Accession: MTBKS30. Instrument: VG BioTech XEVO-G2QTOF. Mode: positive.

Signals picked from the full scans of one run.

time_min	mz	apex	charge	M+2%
0.15	97.968	4.4e1	-	-
0.64	97.968	1.2e2	-	-
0.81	206.886	1.0e3	-	-
0.81	124.923	2.1e2	-	-
0.82	122.925	1.8e3	-	-
0.96	381.080	1.3e3	-	-
1.09	115.955	4.9e1	-	-
1.37	144.011	9.0e1	-	-
1.37	233.056	1.2e2	-	-
1.39	116.014	1.2e2	-	-
1.40	162.023	2.9e2	-	-
1.40	130.053	1.0e2	-	-
1.40	179.048	4.6e2	-	-
1.41	308.089	4.2e2	1	-
1.41	76.021	2.0e2	-	-
1.41	215.051	7.4e1	-	-
1.42	233.061	1.5e2	-	-
1.43	181.042	2.3e1	-	-
1.44	76.024	7.2e1	-	-
1.52	68.996	8.0e1	-	-
1.62	68.997	4.4e1	-	-
1.77	123.044	7.0e1	-	-
1.81	86.096	4.2e2	-	-
1.87	132.103	1.5e2	-	-
1.87	87.100	5.0e1	-	-
1.93	202.178	3.2e2	-	-
1.93	84.081	1.0e2	-	-
2.00	110.033	3.8e1	-	-
2.15	135.042	1.1e2	-	-
2.16	163.040	3.2e2	-	-
2.16	117.033	1.6e2	-	-
2.17	89.041	8.0e1	-	-
2.17	107.049	4.9e1	-	-
2.20	163.036	3.4e2	-	-
2.20	89.037	1.0e2	-	-
2.28	131.050	7.3e1	-	-
2.28	107.051	3.3e1	-	-
2.28	103.053	1.5e2	-	-
2.28	120.080	1.9e3	1	-
2.28	167.088	1.0e2	-	-
2.29	166.088	2.8e2	-	-
2.30	93.068	2.6e1	-	-
2.41	220.121	1.4e2	-	-
2.54	132.040	6.2e1	-	-
2.55	160.040	3.0e2	-	-
2.55	188.036	1.0e2	-	-
2.57	206.047	1.1e2	-	-
2.59	160.036	1.7e2	-	-
2.67	355.104	5.3e2	-	-
2.67	145.027	3.9e1	-	-
2.67	163.039	1.5e3	1	-
2.67	499.134	1.6e2	-	-
2.67	337.093	8.4e1	-	-
2.71	337.079	3.8e1	-	-
2.71	356.115	2.3e1	-	-
2.71	500.116	5.8e1	-	-
2.71	164.035	3.5e1	-	-
2.79	709.189	2.7e2	-	-
2.85	139.040	1.3e2	-	-
2.85	499.109	1.5e2	-	-
2.86	273.057	1.9e2	-	-
2.86	710.185	1.9e2	-	-
2.86	295.066	1.8e2	-	-
2.86	516.126	6.5e1	-	-
2.87	325.075	1.2e2	-	-
2.87	164.046	1.2e2	-	-
2.88	447.113	7.9e2	1	-
2.88	499.130	3.4e2	-	-
2.88	111.043	6.0e1	-	-
2.88	693.184	5.6e1	-	-
2.91	691.192	6.9e2	-	-
2.91	710.210	2.5e2	-	-
2.91	515.113	7.8e1	-	-
2.94	303.050	2.0e3	-	-
2.94	466.110	3.8e2	-	-
2.95	627.164	5.8e2	1	-
2.97	466.092	7.9e1	-	-
3.06	79.056	1.6e2	-	-
3.08	163.039	9.1e3	1	1
3.08	145.028	4.0e3	-	-
3.08	89.038	1.8e3	1	-
3.09	117.033	2.6e3	1	-
3.09	107.049	3.4e2	-	-
3.10	135.043	2.6e3	1	-
3.12	77.036	7.8e1	-	-
3.13	77.039	9.6e1	-	-
3.39	163.039	3.3e3	1	-
3.39	145.029	1.4e3	-	-
3.39	135.043	7.8e2	-	-
3.39	117.033	7.8e2	1	-
3.39	89.039	5.6e2	-	-
3.39	107.049	1.5e2	-	-
3.43	135.048	2.5e2	-	-
3.46	140.107	9.3e2	-	-
3.48	83.047	3.1e1	-	-
3.54	235.181	1.2e3	1	-
3.66	932.238	9.5e2	-	-
3.66	803.208	1.4e2	-	-
3.66	857.209	3.2e1	-	-
3.66	852.263	5.5e1	-	-
3.67	803.185	1.4e2	-	-
3.67	935.225	1.0e2	-	-
3.68	934.247	1.2e2	-	-
3.71	853.303	7.4e1	-	-
3.72	933.239	4.3e2	1	-
3.72	935.265	7.4e1	-	-
3.73	835.284	4.0e1	-	-
3.74	919.255	1.3e2	-	-
3.75	623.135	5.5e1	-	-
3.79	91.053	6.1e1	-	-
3.80	93.069	2.7e2	-	-
3.80	224.164	1.8e3	1	-
3.80	124.112	7.9e2	-	-
3.93	465.099	2.9e2	-	-
3.94	147.068	5.2e1	-	-
4.00	288.060	1.6e2	-	-
4.02	287.054	7.0e2	-	-
4.02	581.145	2.8e2	-	-
4.02	582.139	3.8e1	-	-
4.08	303.050	5.3e3	-	-
4.08	229.049	2.4e2	-	-
4.08	137.025	2.4e2	-	-
4.08	257.051	1.4e2	-	-
4.08	173.062	6.9e1	-	-
4.09	201.055	1.5e2	-	-
4.13	451.116	5.3e2	-	-
4.13	153.020	2.9e2	-	-
4.15	153.016	3.1e2	-	-
4.17	241.050	3.6e1	-	-
4.44	122.026	1.2e2	-	-
4.45	648.213	1.0e3	1	18
4.58	301.071	1.8e3	1	-
4.58	463.124	7.3e2	1	-
4.60	465.125	1.0e2	-	-
4.61	302.068	1.7e2	-	-
4.68	632.215	7.9e2	-	-
4.68	633.230	2.4e2	-	-
4.68	493.188	1.2e2	-	-
4.72	636.240	9.6e1	-	-
4.80	648.211	3.3e3	1	12
4.80	510.168	2.9e1	-	-
4.81	510.192	6.6e1	-	-
4.82	527.194	2.7e2	-	-
4.88	648.216	8.9e2	-	-
4.88	485.188	3.7e1	-	-
4.89	509.183	1.3e2	-	-
4.89	649.238	8.3e1	-	-
4.89	649.215	4.3e2	-	-
4.90	527.195	1.8e2	-	-
4.90	630.218	5.1e1	-	-
4.97	621.254	1.8e2	-	-
4.98	620.253	4.9e2	-	-
4.99	481.224	8.1e1	-	-
5.09	607.159	3.9e2	1	-
5.09	491.165	1.7e2	-	-
5.09	527.189	7.3e1	-	-
5.10	608.143	1.4e2	-	-
5.16	173.096	2.3e2	-	-
5.17	159.080	9.8e1	-	-
5.17	481.190	9.7e1	-	-
5.17	145.102	9.3e1	-	-
5.17	464.178	4.0e1	-	-
5.24	155.085	7.1e1	-	-
5.25	509.181	1.9e3	1	4
5.26	491.167	3.5e2	-	-
5.26	445.159	8.3e1	-	-
5.26	147.078	6.4e1	-	-
5.28	473.159	1.5e2	-	-
5.28	241.086	2.2e1	-	-
5.29	511.193	1.5e2	-	-
5.29	171.082	8.6e1	-	-
5.31	591.156	9.1e2	-	-
5.31	493.181	4.3e2	-	-
5.31	475.178	2.1e2	-	-
5.31	465.191	1.6e2	-	-
5.31	451.179	1.4e2	-	-
5.34	159.077	8.6e1	-	-
5.35	494.205	7.8e1	-	-
5.42	565.210	3.3e2	-	-
5.43	403.233	5.9e1	-	-
5.49	463.160	7.0e1	-	-
5.51	509.182	6.5e2	1	-
5.51	499.185	6.8e1	-	-
5.52	527.192	2.2e3	1	8
5.52	491.159	8.6e1	-	-
5.53	445.148	3.1e1	-	-
5.55	481.183	5.1e2	-	-
5.56	424.136	3.1e1	-	-
5.56	225.094	3.0e1	-	-
5.70	509.181	3.8e2	1	-
5.71	510.198	4.7e1	-	-
5.79	597.200	4.1e2	-	-
5.79	599.207	9.2e1	-	-
5.80	579.185	6.4e1	-	-
5.81	481.222	6.3e1	-	-
5.81	597.188	2.2e2	-	-
5.81	597.205	5.3e2	-	-
5.81	579.193	1.2e2	-	-
5.82	598.178	6.3e1	-	-
5.82	598.222	1.3e2	-	-
